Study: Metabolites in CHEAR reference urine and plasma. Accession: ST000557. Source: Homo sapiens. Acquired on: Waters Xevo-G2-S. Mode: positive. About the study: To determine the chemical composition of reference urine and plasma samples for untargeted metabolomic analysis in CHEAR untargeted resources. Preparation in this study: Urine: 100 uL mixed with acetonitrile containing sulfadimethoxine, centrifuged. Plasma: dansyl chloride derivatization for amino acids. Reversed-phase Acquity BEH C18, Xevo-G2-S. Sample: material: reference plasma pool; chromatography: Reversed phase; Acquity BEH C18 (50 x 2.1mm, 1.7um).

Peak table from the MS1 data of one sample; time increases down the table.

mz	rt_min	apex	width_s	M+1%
171.151	0.12	1.6e2	6	-
149.059	0.16	2.3e2	6	-
215.991	0.19	1.8e2	7	-
130.052	0.19	6.9e1	7	-
139.997	0.24	2.5e2	6	-
140.012	0.24	2.1e2	7	-
159.001	0.28	2.7e2	7	-
130.056	0.29	1.6e2	7	-
302.022	0.33	3.4e2	6	-
347.008	0.33	3.2e2	4	-
130.068	0.36	3.4e2	6	-
115.042	0.36	1.8e2	8	-
146.059	0.38	1.5e2	6	-
139.992	0.45	1.4e2	12	-
130.053	0.45	1.3e2	10	-
280.970	0.47	3.1e2	9	-
558.912	0.47	2.0e2	7	-
312.942	0.47	1.6e2	7	-
139.987	0.47	1.3e2	12	-
390.973	0.48	3.3e2	6	-
158.070	0.48	2.6e2	6	-
282.948	0.48	2.1e2	10	-
558.884	0.48	1.1e2	10	-
279.969	0.50	2.6e2	12	-
327.041	0.50	2.2e2	6	-
97.075	0.50	1.1e2	10	-
171.152	0.50	8.9e1	15	-
160.186	0.52	3.1e2	11	-
388.002	0.52	2.1e2	6	-
319.985	0.52	1.8e2	9	-
393.954	0.52	1.8e2	12	-
447.884	0.52	1.6e2	6	-
206.975	0.53	3.7e2	5	-
286.931	0.53	2.6e2	10	-
139.997	0.53	1.9e2	14	-
279.165	0.53	1.3e2	7	-
97.048	0.53	9.5e1	6	-
398.963	0.55	2.0e2	11	-
145.052	0.55	9.9e1	10	-
390.957	0.57	3.8e2	8	-
